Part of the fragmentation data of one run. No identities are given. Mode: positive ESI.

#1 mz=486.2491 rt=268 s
196.1119; I=120 / 197.1183; I=1000 / 198.1217; I=142

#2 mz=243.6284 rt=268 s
146.0591; I=50 / 162.0539; I=46 / 169.0884; I=57 / 181.0856; I=62 / 182.0964; I=233 / 183.1023; I=1000 / 184.1085; I=104 / 196.1116; I=68 / 197.1174; I=334 / 198.1194; I=85

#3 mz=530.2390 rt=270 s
183.1030; I=234 / 184.0887; I=121 / 224.1068; I=141 / 225.1133; I=1000 / 226.1171; I=150

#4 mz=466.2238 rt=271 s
183.1015; I=195 / 196.1086; I=113 / 197.1182; I=1000 / 198.1230; I=120 / 223.1433; I=42 / 255.1216; I=45

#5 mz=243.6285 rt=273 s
116.0506; I=94 / 144.0438; I=133 / 172.0388; I=203 / 182.0958; I=213 / 183.1027; I=887 / 184.1058; I=144 / 196.1123; I=141 / 197.1185; I=1000 / 198.1218; I=189 / 200.1054; I=87

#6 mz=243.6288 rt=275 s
99.0645; I=80 / 116.0501; I=90 / 172.0412; I=152 / 181.0874; I=111 / 182.0961; I=280 / 183.1026; I=1000 / 184.1063; I=133 / 196.1129; I=176 / 197.1181; I=902 / 198.1221; I=112

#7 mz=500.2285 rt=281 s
197.1189; I=320 / 198.1221; I=52 / 210.1273; I=49 / 211.1337; I=1000 / 212.1375; I=165

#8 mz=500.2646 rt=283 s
196.1119; I=44 / 197.1182; I=362 / 198.1215; I=54 / 210.1278; I=89 / 211.1338; I=1000 / 212.1373; I=155 / 500.2639; I=214

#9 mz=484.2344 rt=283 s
196.1120; I=108 / 197.1184; I=1000 / 198.1212; I=133

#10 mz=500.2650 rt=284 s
196.1115; I=75 / 197.1181; I=542 / 198.1216; I=70 / 210.1279; I=115 / 211.0976; I=248 / 211.1339; I=1000 / 212.1371; I=157 / 500.2643; I=155

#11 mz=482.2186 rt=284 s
196.1104; I=163 / 197.1182; I=1000 / 198.1217; I=131

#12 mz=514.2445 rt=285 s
182.0992; I=69 / 183.1011; I=346 / 184.0868; I=146 / 224.1069; I=128 / 225.1135; I=1000 / 226.1175; I=67 / 413.2659; I=167 / 414.2638; I=53 / 511.2963; I=48

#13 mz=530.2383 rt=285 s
183.1022; I=424 / 184.1052; I=70 / 195.1012; I=45 / 196.1099; I=64 / 197.1166; I=104 / 224.1078; I=134 / 225.1130; I=1000 / 226.1165; I=215 / 241.1051; I=170 / 241.1341; I=50

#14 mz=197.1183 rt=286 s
154.0747; I=226 / 155.0845; I=449 / 156.0927; I=85 / 166.0758; I=93 / 167.0809; I=73 / 180.0846; I=79 / 181.0884; I=211 / 182.0951; I=962 / 183.0968; I=140 / 197.1184; I=1000

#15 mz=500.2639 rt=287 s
197.1182; I=130 / 210.1273; I=66 / 211.0977; I=77 / 211.1341; I=1000 / 212.1374; I=157 / 500.2648; I=61

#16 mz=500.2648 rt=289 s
196.1119; I=51 / 197.1181; I=174 / 210.1276; I=96 / 211.1339; I=1000 / 212.1374; I=151 / 500.2640; I=65

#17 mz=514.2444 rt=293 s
183.1036; I=216 / 184.0880; I=128 / 211.0997; I=46 / 224.1080; I=62 / 225.1131; I=1000 / 226.1156; I=168 / 465.2487; I=42 / 466.2610; I=40 / 511.3011; I=80 / 512.3074; I=85

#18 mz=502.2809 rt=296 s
114.0557; I=129 / 196.1114; I=151 / 197.1187; I=1000 / 198.1226; I=143 / 210.1281; I=74 / 211.0990; I=243 / 211.1341; I=599 / 212.1003; I=74 / 212.1374; I=193 / 502.2795; I=487

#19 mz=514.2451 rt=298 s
184.0865; I=223 / 185.0889; I=50 / 224.1062; I=98 / 225.1140; I=1000 / 226.1157; I=178 / 447.2413; I=44 / 465.2533; I=54

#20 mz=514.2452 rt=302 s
183.1016; I=311 / 184.0839; I=76 / 224.1070; I=127 / 225.1133; I=1000 / 226.1166; I=158 / 511.3020; I=76

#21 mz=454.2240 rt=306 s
182.0974; I=142 / 183.1029; I=1000 / 184.1044; I=108

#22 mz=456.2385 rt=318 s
182.0963; I=101 / 183.1026; I=1000 / 184.1060; I=141

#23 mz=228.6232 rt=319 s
163.0625; I=61 / 165.0696; I=60 / 166.0765; I=253 / 167.0770; I=112 / 174.0544; I=62 / 181.0863; I=89 / 182.0960; I=127 / 183.1023; I=1000 / 184.1077; I=113 / 199.0730; I=182

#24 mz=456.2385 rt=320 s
182.0964; I=119 / 183.1026; I=1000 / 184.1061; I=123

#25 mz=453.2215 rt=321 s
182.0965; I=151 / 183.1026; I=1000 / 208.0575; I=44 / 209.0560; I=190 / 250.0732; I=72 / 251.0678; I=101 / 269.0775; I=97 / 295.0927; I=86 / 407.2148; I=66 / 425.2283; I=73

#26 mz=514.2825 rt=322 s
183.1025; I=146 / 212.1068; I=165 / 213.1127; I=739 / 225.1126; I=125 / 226.1215; I=192 / 227.1284; I=1000 / 228.1366; I=240 / 499.2614; I=138 / 511.3105; I=216 / 514.2841; I=719

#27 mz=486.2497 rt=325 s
146.0596; I=90 / 198.0900; I=83 / 212.1069; I=109 / 213.1134; I=1000 / 214.1173; I=145 / 274.1439; I=90

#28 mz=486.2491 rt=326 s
146.0604; I=75 / 198.0900; I=104 / 212.1068; I=76 / 213.1135; I=1000 / 214.1172; I=159 / 274.1428; I=76

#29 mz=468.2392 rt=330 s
183.1039; I=78 / 196.1111; I=104 / 197.1183; I=1000 / 198.1226; I=166

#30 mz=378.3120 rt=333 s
95.0618; I=65 / 240.2670; I=86 / 303.2777; I=93 / 305.2964; I=1000 / 306.2964; I=234 / 332.3053; I=736 / 333.3017; I=62 / 334.3246; I=321 / 335.3282; I=63 / 378.3108; I=357

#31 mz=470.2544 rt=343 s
183.1025; I=76 / 196.1118; I=107 / 197.1182; I=1000 / 198.1216; I=150

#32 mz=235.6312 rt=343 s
163.0616; I=65 / 181.0873; I=52 / 182.0950; I=151 / 183.1030; I=1000 / 184.1058; I=169 / 196.1081; I=65 / 197.1181; I=305 / 198.1253; I=52

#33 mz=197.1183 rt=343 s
154.0810; I=164 / 155.0829; I=470 / 156.0863; I=82 / 166.0806; I=116 / 167.0811; I=82 / 180.0788; I=75 / 181.0884; I=393 / 182.0953; I=392 / 195.1038; I=149 / 197.1184; I=1000

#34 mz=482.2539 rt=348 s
196.1144; I=132 / 197.1182; I=875 / 198.1225; I=121 / 210.1270; I=181 / 211.1340; I=1000 / 212.1392; I=200 / 276.1750; I=54 / 277.1806; I=66 / 467.2417; I=52 / 482.2550; I=528

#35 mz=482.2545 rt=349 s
196.1118; I=141 / 197.1180; I=676 / 198.1237; I=120 / 210.1277; I=114 / 211.1336; I=1000 / 212.1369; I=170 / 482.2548; I=452

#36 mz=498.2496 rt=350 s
140.0655; I=46 / 183.1032; I=427 / 184.0830; I=90 / 219.1499; I=48 / 224.1071; I=135 / 225.1138; I=1000 / 226.1146; I=82 / 495.3026; I=53

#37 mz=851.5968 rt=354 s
185.1283; I=340 / 298.2106; I=680 / 310.2128; I=219 / 381.2490; I=208 / 411.2971; I=150 / 441.3066; I=134 / 494.3339; I=178 / 554.3862; I=287 / 667.4794; I=300 / 851.5946; I=1000

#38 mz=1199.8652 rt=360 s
413.2648; I=548 / 414.2675; I=205 / 415.2823; I=1000 / 416.2860; I=292 / 433.2922; I=299 / 434.2961; I=80 / 807.5808; I=99 / 808.5799; I=52

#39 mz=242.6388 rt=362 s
182.0957; I=50 / 196.1126; I=123 / 197.1178; I=1000 / 198.1227; I=128 / 211.1355; I=76

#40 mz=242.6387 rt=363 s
163.0624; I=47 / 182.0947; I=47 / 196.1115; I=150 / 197.1183; I=1000 / 198.1221; I=151 / 211.1323; I=89

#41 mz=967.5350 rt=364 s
211.1367; I=116 / 230.2671; I=109 / 301.1129; I=97 / 472.5481; I=99 / 484.2687; I=1000 / 485.2631; I=151 / 485.3007; I=96 / 770.3785; I=95 / 850.0400; I=114 / 856.1802; I=117

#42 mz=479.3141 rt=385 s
149.1065; I=74 / 197.1194; I=151 / 197.1690; I=41 / 200.1260; I=50 / 223.1541; I=57 / 343.1608; I=41 / 361.9294; I=43 / 388.2974; I=43 / 429.8253; I=42 / 479.3103; I=1000

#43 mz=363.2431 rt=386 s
100.1151; I=198 / 115.0603; I=75 / 155.0827; I=73 / 196.1107; I=89 / 197.1198; I=470 / 210.1325; I=100 / 211.1325; I=1000 / 305.2973; I=357 / 347.3089; I=181 / 361.1135; I=75

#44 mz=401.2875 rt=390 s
116.9699; I=17 / 133.9771; I=20 / 190.9945; I=26 / 197.0029; I=20 / 223.0826; I=12 / 296.2964; I=230 / 297.2981; I=56 / 298.3012; I=21 / 338.2683; I=19 / 401.2868; I=1000

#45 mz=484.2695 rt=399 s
196.1119; I=104 / 197.1182; I=1000 / 198.1218; I=135

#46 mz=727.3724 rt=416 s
182.1059; I=76 / 198.1019; I=44 / 199.1101; I=149 / 344.1653; I=43 / 436.2184; I=56 / 453.2291; I=230 / 454.2350; I=1000 / 455.2407; I=406 / 456.2385; I=75

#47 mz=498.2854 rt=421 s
196.1136; I=104 / 197.1186; I=1000 / 198.1209; I=89 / 210.1273; I=74 / 211.1347; I=933 / 212.1374; I=156 / 498.2852; I=182

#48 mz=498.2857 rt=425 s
196.1120; I=84 / 197.1184; I=544 / 198.1220; I=87 / 210.1276; I=117 / 211.1341; I=1000 / 212.1376; I=185 / 498.2853; I=324

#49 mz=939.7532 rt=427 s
339.2211; I=131 / 357.2314; I=337 / 358.2333; I=72 / 375.2415; I=300 / 376.2440; I=65 / 639.4862; I=1000 / 640.4883; I=400 / 641.4924; I=83

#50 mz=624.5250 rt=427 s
323.2551; I=283 / 324.2584; I=59 / 477.9892; I=48 / 540.0066; I=115 / 622.0285; I=1000

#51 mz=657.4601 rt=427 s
189.0028; I=146 / 203.0214; I=188 / 271.0835; I=192 / 289.0911; I=158 / 299.1152; I=273 / 337.1806; I=451 / 339.1817; I=307 / 355.1942; I=1000 / 356.1967; I=179 / 357.1922; I=233

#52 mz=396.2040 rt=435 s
173.0101; I=360 / 187.0286; I=447 / 189.0048; I=439 / 191.0216; I=304 / 203.0211; I=554 / 215.0564; I=1000 / 284.0933; I=590 / 351.1620; I=339 / 371.1901; I=734 / 373.2262; I=470

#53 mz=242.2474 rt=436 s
95.0832; I=67 / 102.0921; I=64 / 109.1017; I=106 / 135.0979; I=72 / 159.0549; I=87 / 169.9789; I=79 / 172.0819; I=83 / 172.1697; I=65 / 200.9112; I=65 / 242.2459; I=1000

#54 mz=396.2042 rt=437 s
167.0361; I=478 / 185.0102; I=499 / 187.0257; I=698 / 189.0070; I=606 / 191.0222; I=415 / 203.0209; I=760 / 215.0584; I=914 / 284.0922; I=909 / 371.1867; I=1000 / 372.1874; I=480

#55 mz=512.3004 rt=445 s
197.1183; I=311 / 198.1223; I=57 / 210.1287; I=75 / 211.1339; I=1000 / 212.1375; I=156 / 512.3020; I=272

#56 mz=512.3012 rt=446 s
196.1125; I=56 / 197.1183; I=351 / 198.1230; I=50 / 210.1268; I=107 / 211.1341; I=1000 / 212.1373; I=183 / 239.1639; I=54 / 512.3019; I=231

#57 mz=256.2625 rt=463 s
102.0894; I=119 / 107.0699; I=85 / 135.9711; I=102 / 148.9609; I=136 / 192.8759; I=83 / 226.8977; I=82 / 228.8958; I=180 / 233.9044; I=85 / 248.8989; I=83 / 256.2614; I=1000

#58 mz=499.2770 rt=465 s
195.0979; I=41 / 196.1170; I=55 / 197.1189; I=302 / 210.1250; I=216 / 211.1337; I=1000 / 212.1369; I=204 / 482.2505; I=140

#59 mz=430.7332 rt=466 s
210.1268; I=68 / 211.1333; I=1000 / 212.1364; I=254 / 234.0945; I=44 / 235.0990; I=409 / 236.1014; I=131

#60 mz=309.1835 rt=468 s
181.0866; I=56 / 191.1850; I=65 / 196.1120; I=230 / 197.1186; I=810 / 198.1199; I=96 / 210.1287; I=207 / 211.1337; I=1000 / 264.1241; I=66 / 265.1324; I=485 / 266.1338; I=67

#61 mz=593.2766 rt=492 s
258.2420; I=21 / 398.4630; I=21 / 447.2172; I=27 / 461.2315; I=28 / 477.2524; I=21 / 505.2221; I=25 / 533.2523; I=197 / 534.2463; I=39 / 535.2686; I=38 / 593.2754; I=1000

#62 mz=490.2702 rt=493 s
197.1208; I=46 / 210.1240; I=62 / 211.1338; I=1000 / 212.1381; I=118 / 353.6996; I=50 / 354.2057; I=73 / 354.7008; I=55 / 436.2528; I=55

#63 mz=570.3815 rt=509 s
196.1106; I=88 / 197.1169; I=498 / 197.1521; I=45 / 198.1211; I=90 / 210.1272; I=121 / 211.1339; I=1000 / 212.1392; I=166 / 570.3847; I=374

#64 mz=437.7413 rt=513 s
207.1033; I=71 / 210.1286; I=87 / 211.1340; I=1000 / 212.1375; I=124 / 234.0935; I=65 / 235.0967; I=391 / 236.1026; I=73

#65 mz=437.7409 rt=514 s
134.1025; I=50 / 207.1033; I=55 / 210.1275; I=71 / 210.1697; I=50 / 211.1338; I=1000 / 212.1411; I=157 / 234.0918; I=66 / 235.0965; I=448 / 237.1054; I=59 / 380.1516; I=59

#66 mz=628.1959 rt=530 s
167.0570; I=155 / 223.0641; I=661 / 225.0453; I=232 / 285.0087; I=412 / 286.0092; I=169 / 299.0638; I=494 / 355.0711; I=1000 / 356.0700; I=324 / 357.0655; I=178 / 359.0243; I=303

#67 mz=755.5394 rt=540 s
117.0923; I=1000 / 157.1221; I=439 / 175.1363; I=292 / 186.1184; I=289 / 331.2055; I=522 / 447.2999; I=352 / 505.3341; I=509 / 563.3704; I=291 / 621.4108; I=498 / 679.4718; I=294

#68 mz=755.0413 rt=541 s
117.0899; I=665 / 175.1374; I=599 / 233.1732; I=489 / 331.2094; I=373 / 389.2512; I=397 / 447.3001; I=582 / 505.3374; I=1000 / 563.3746; I=395 / 679.4613; I=549 / 680.4709; I=384

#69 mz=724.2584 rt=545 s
667.1996; I=61 / 683.2332; I=1000 / 684.2363; I=322 / 685.2328; I=425 / 686.2353; I=83

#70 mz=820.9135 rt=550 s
117.0907; I=696 / 175.1339; I=950 / 233.1736; I=750 / 389.2505; I=969 / 447.2918; I=933 / 467.3120; I=655 / 505.3340; I=730 / 525.3533; I=719 / 621.4161; I=587 / 679.4658; I=1000

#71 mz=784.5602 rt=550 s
115.0790; I=260 / 175.1327; I=287 / 233.1752; I=331 / 447.2930; I=1000 / 505.3221; I=396 / 563.3782; I=353 / 621.4102; I=274 / 680.4696; I=372 / 719.4907; I=284 / 737.5093; I=438

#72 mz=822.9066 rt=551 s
389.2529; I=285 / 438.2910; I=220 / 447.2945; I=480 / 467.3064; I=253 / 525.3476; I=290 / 563.3672; I=238 / 621.4224; I=347 / 737.4978; I=287 / 738.4964; I=280 / 822.8969; I=1000

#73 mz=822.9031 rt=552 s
389.2523; I=267 / 409.2705; I=216 / 447.2915; I=393 / 467.3104; I=268 / 496.3337; I=211 / 505.3349; I=260 / 621.4174; I=210 / 679.4605; I=201 / 737.5000; I=261 / 822.8995; I=1000

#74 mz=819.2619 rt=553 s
117.0917; I=696 / 175.1352; I=994 / 233.1746; I=965 / 389.2519; I=950 / 447.2935; I=1000 / 496.3250; I=730 / 505.3320; I=999 / 563.3777; I=698 / 621.4205; I=675 / 737.5010; I=772

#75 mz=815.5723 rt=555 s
117.0895; I=587 / 175.1328; I=1000 / 233.1752; I=810 / 389.2520; I=460 / 447.2944; I=771 / 505.3335; I=552 / 563.3716; I=783 / 621.4145; I=617 / 679.4662; I=589 / 737.5018; I=473

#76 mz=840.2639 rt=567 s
117.0904; I=718 / 175.1322; I=930 / 233.1741; I=944 / 389.2517; I=574 / 447.2944; I=1000 / 505.3365; I=739 / 563.3818; I=571 / 621.4187; I=698 / 679.4618; I=438 / 737.4998; I=495

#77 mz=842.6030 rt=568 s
117.0929; I=542 / 175.1343; I=699 / 233.1745; I=1000 / 331.2119; I=566 / 389.2552; I=866 / 447.2962; I=923 / 505.3315; I=527 / 563.3754; I=651 / 621.4171; I=632 / 737.5045; I=893

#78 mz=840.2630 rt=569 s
175.1330; I=859 / 233.1744; I=941 / 291.2178; I=604 / 389.2514; I=723 / 447.2921; I=1000 / 505.3331; I=704 / 563.3762; I=874 / 621.4194; I=980 / 737.4949; I=627 / 795.5433; I=764

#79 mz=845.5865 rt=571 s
115.0749; I=224 / 117.0910; I=399 / 233.1738; I=470 / 621.4235; I=289 / 841.5836; I=259 / 841.9044; I=412 / 842.2475; I=1000 / 842.5776; I=460 / 842.9125; I=272 / 845.5809; I=770

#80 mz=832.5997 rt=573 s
115.0763; I=561 / 117.0928; I=426 / 175.1334; I=1000 / 233.1741; I=615 / 291.2151; I=386 / 389.2502; I=523 / 447.2950; I=539 / 505.3339; I=483 / 621.4288; I=406 / 737.5055; I=426

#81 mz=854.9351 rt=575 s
115.0749; I=799 / 117.0903; I=709 / 175.1341; I=1000 / 233.1776; I=787 / 447.2939; I=436 / 503.3146; I=491 / 621.4209; I=580 / 679.4579; I=615 / 723.4875; I=518 / 737.5044; I=490

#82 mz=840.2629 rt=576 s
117.0921; I=1000 / 175.1332; I=863 / 233.1757; I=685 / 389.2521; I=747 / 447.2940; I=956 / 505.3379; I=802 / 563.3784; I=804 / 621.4158; I=751 / 679.4600; I=692 / 795.5419; I=773

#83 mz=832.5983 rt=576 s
117.0914; I=753 / 175.1338; I=1000 / 233.1748; I=664 / 389.2513; I=575 / 447.2977; I=628 / 505.3360; I=319 / 563.3751; I=400 / 679.4630; I=501 / 737.5079; I=413 / 795.5436; I=347

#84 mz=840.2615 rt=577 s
117.0918; I=1000 / 175.1339; I=1000 / 233.1750; I=872 / 389.2523; I=952 / 496.3329; I=686 / 505.3364; I=664 / 563.3789; I=709 / 621.4169; I=709 / 737.5043; I=698 / 795.5471; I=754

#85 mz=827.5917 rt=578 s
108.0872; I=233 / 115.0758; I=319 / 117.0908; I=634 / 157.1217; I=304 / 175.1334; I=1000 / 233.1746; I=643 / 291.2145; I=294 / 505.3310; I=193 / 563.3764; I=241 / 621.4243; I=273

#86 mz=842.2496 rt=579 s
175.1336; I=324 / 233.1738; I=265 / 389.2537; I=288 / 409.2676; I=269 / 447.2939; I=268 / 496.3297; I=272 / 621.4173; I=249 / 679.4666; I=264 / 737.4998; I=254 / 842.2496; I=1000

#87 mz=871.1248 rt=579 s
117.0927; I=886 / 175.1325; I=858 / 233.1752; I=963 / 389.2490; I=1000 / 447.2925; I=556 / 505.3395; I=625 / 563.3852; I=574 / 621.4134; I=798 / 679.4633; I=875 / 737.5067; I=606

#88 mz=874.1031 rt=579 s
115.0749; I=129 / 117.0911; I=139 / 233.1759; I=203 / 389.2484; I=153 / 447.2926; I=199 / 505.3350; I=208 / 563.3731; I=249 / 679.4574; I=148 / 795.5397; I=134 / 874.1048; I=1000

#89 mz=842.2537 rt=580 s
175.1324; I=249 / 447.2953; I=293 / 467.3123; I=318 / 496.3297; I=255 / 505.3370; I=277 / 554.3743; I=247 / 679.4611; I=278 / 737.5000; I=257 / 795.5458; I=309 / 842.2485; I=1000

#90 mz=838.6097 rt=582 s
117.0917; I=809 / 175.1331; I=1000 / 233.1744; I=688 / 389.2510; I=801 / 447.2933; I=993 / 505.3361; I=716 / 563.3785; I=718 / 621.4228; I=646 / 679.4617; I=639 / 795.5461; I=634

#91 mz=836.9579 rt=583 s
117.0918; I=706 / 175.1330; I=1000 / 233.1757; I=717 / 447.2930; I=829 / 496.3282; I=626 / 505.3352; I=679 / 554.3690; I=482 / 563.3776; I=675 / 737.5011; I=553 / 795.5454; I=486

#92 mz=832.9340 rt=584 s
117.0924; I=638 / 175.1326; I=974 / 233.1738; I=1000 / 389.2534; I=436 / 447.2921; I=553 / 505.3360; I=512 / 563.3754; I=548 / 621.4171; I=475 / 737.5074; I=414 / 795.5439; I=545

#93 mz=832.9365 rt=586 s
115.0760; I=511 / 117.0923; I=867 / 175.1341; I=963 / 233.1755; I=1000 / 447.2926; I=723 / 505.3337; I=674 / 563.3726; I=532 / 621.4203; I=592 / 679.4622; I=589 / 795.5431; I=602

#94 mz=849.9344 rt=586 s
115.0736; I=490 / 117.0907; I=738 / 175.1345; I=1000 / 233.1757; I=902 / 389.2529; I=458 / 429.2856; I=330 / 447.2930; I=688 / 563.3718; I=302 / 621.4206; I=407 / 679.4623; I=351

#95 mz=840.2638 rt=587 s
175.1337; I=1000 / 186.1248; I=780 / 233.1759; I=834 / 389.2537; I=790 / 409.2672; I=781 / 447.2939; I=879 / 467.3087; I=912 / 496.3305; I=883 / 505.3376; I=844 / 563.3792; I=820

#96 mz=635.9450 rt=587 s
380.2444; I=488 / 389.2518; I=692 / 429.2870; I=511 / 438.2943; I=538 / 447.2956; I=1000 / 496.3302; I=527 / 505.3394; I=954 / 554.8674; I=526 / 563.3741; I=979 / 621.4208; I=812

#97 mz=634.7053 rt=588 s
389.2517; I=856 / 429.2810; I=704 / 447.2992; I=896 / 467.3046; I=619 / 505.3356; I=1000 / 525.8449; I=645 / 554.3710; I=572 / 563.3715; I=741 / 583.3999; I=691 / 621.4171; I=752

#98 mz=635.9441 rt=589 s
331.2106; I=467 / 380.2466; I=659 / 380.7491; I=474 / 389.2518; I=690 / 438.2880; I=536 / 447.2990; I=939 / 505.3327; I=841 / 525.3555; I=513 / 563.3726; I=659 / 621.4186; I=1000

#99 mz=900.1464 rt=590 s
117.0908; I=583 / 175.1353; I=412 / 233.1718; I=465 / 563.3803; I=428 / 737.5018; I=379 / 841.5870; I=484 / 841.9135; I=877 / 842.2511; I=1000 / 842.5780; I=637 / 842.9241; I=440

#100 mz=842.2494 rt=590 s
175.1331; I=232 / 409.2676; I=258 / 438.2889; I=272 / 447.2928; I=326 / 467.3104; I=335 / 496.3301; I=286 / 525.3538; I=243 / 737.5038; I=226 / 795.5452; I=233 / 842.2496; I=1000

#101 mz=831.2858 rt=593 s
117.0905; I=878 / 175.1335; I=1000 / 233.1751; I=833 / 389.2507; I=480 / 447.2935; I=829 / 505.3351; I=632 / 621.4217; I=604 / 679.4663; I=484 / 737.5062; I=417 / 795.5482; I=439

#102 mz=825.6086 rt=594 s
115.0753; I=441 / 117.0917; I=1000 / 157.1222; I=378 / 175.1340; I=861 / 233.1759; I=737 / 505.3329; I=301 / 679.4639; I=343 / 823.3126; I=360 / 823.5606; I=555 / 823.8027; I=343

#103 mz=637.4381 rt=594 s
389.2525; I=415 / 438.2865; I=365 / 447.2929; I=619 / 467.3081; I=276 / 496.3313; I=270 / 505.3405; I=352 / 554.3659; I=257 / 563.3792; I=400 / 621.4176; I=317 / 637.4365; I=1000

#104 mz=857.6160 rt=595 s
115.0765; I=600 / 117.0931; I=673 / 157.1224; I=504 / 175.1334; I=1000 / 387.2333; I=604 / 447.2949; I=488 / 503.3252; I=616 / 619.4012; I=435 / 621.4174; I=711 / 737.5108; I=451

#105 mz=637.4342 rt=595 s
389.2545; I=377 / 409.7704; I=297 / 438.2885; I=332 / 447.2927; I=582 / 496.3269; I=383 / 505.3317; I=569 / 525.3564; I=312 / 563.3737; I=434 / 621.4165; I=425 / 637.4374; I=1000

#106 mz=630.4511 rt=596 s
380.2473; I=235 / 389.2526; I=409 / 409.2640; I=317 / 447.2903; I=443 / 467.3068; I=235 / 496.8285; I=230 / 505.3339; I=280 / 563.3779; I=375 / 621.4187; I=362 / 628.7598; I=1000

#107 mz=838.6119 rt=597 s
117.0919; I=860 / 175.1335; I=840 / 233.1753; I=833 / 389.2521; I=873 / 447.2954; I=1000 / 467.3089; I=983 / 505.3354; I=965 / 563.3798; I=814 / 737.5041; I=829 / 795.5443; I=775

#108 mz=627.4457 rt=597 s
313.2034; I=411 / 331.2091; I=540 / 389.2492; I=597 / 438.2912; I=459 / 447.2891; I=1000 / 496.8379; I=453 / 505.3399; I=693 / 563.3798; I=554 / 621.4162; I=683 / 624.0344; I=860

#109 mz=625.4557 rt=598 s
393.9730; I=46 / 475.9994; I=47 / 477.9894; I=64 / 540.0079; I=140 / 622.0317; I=1000 / 623.0362; I=403

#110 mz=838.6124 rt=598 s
175.1334; I=862 / 233.1756; I=755 / 389.2518; I=742 / 409.2683; I=653 / 438.2880; I=682 / 447.2959; I=1000 / 467.3108; I=728 / 505.3384; I=812 / 563.3782; I=728 / 621.4201; I=779

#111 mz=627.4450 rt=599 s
117.0902; I=596 / 233.1759; I=336 / 313.2036; I=387 / 389.2529; I=844 / 429.2759; I=350 / 447.2935; I=729 / 505.3391; I=713 / 563.3795; I=1000 / 621.4205; I=770 / 624.0331; I=657

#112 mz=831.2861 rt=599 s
115.0770; I=496 / 117.0925; I=912 / 175.1339; I=996 / 233.1758; I=1000 / 389.2516; I=586 / 447.2947; I=832 / 505.3403; I=489 / 563.3781; I=650 / 621.4241; I=516 / 795.5461; I=596

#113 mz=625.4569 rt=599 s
393.9722; I=62 / 505.3368; I=45 / 540.0103; I=134 / 622.0314; I=1000 / 623.0356; I=420

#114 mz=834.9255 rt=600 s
117.0925; I=994 / 175.1337; I=1000 / 233.1780; I=635 / 389.2542; I=604 / 447.2949; I=820 / 505.3408; I=702 / 621.4227; I=696 / 679.4651; I=550 / 737.5085; I=684 / 795.5460; I=574

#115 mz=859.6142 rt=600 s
115.0760; I=1000 / 117.0923; I=636 / 175.1335; I=704 / 233.1760; I=919 / 445.2815; I=635 / 447.2945; I=548 / 503.3218; I=777 / 563.3823; I=648 / 737.5018; I=684 / 856.5966; I=912

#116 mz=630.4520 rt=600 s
313.2000; I=170 / 380.2466; I=288 / 389.2583; I=148 / 438.2899; I=170 / 447.2994; I=271 / 467.3109; I=321 / 505.3347; I=171 / 612.4142; I=192 / 621.4222; I=259 / 628.7617; I=1000

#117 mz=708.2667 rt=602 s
333.0727; I=49 / 563.3748; I=54 / 651.2082; I=127 / 667.2418; I=1000 / 668.2433; I=328 / 669.2399; I=431 / 670.2374; I=151 / 671.2114; I=79 / 685.2536; I=93 / 686.2469; I=55

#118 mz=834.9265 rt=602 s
117.0932; I=858 / 175.1344; I=1000 / 233.1760; I=918 / 389.2536; I=449 / 447.2940; I=759 / 563.3799; I=627 / 621.4235; I=569 / 679.4619; I=586 / 737.5013; I=629 / 795.5477; I=595

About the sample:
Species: Mus musculus
MS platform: impact
Sample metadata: method: C18 RP-UHPLC, Bruker Maxis Impact, positive ESI; health: healthy; material: caecum tissue; extract: methanol-water (1:1)
Project: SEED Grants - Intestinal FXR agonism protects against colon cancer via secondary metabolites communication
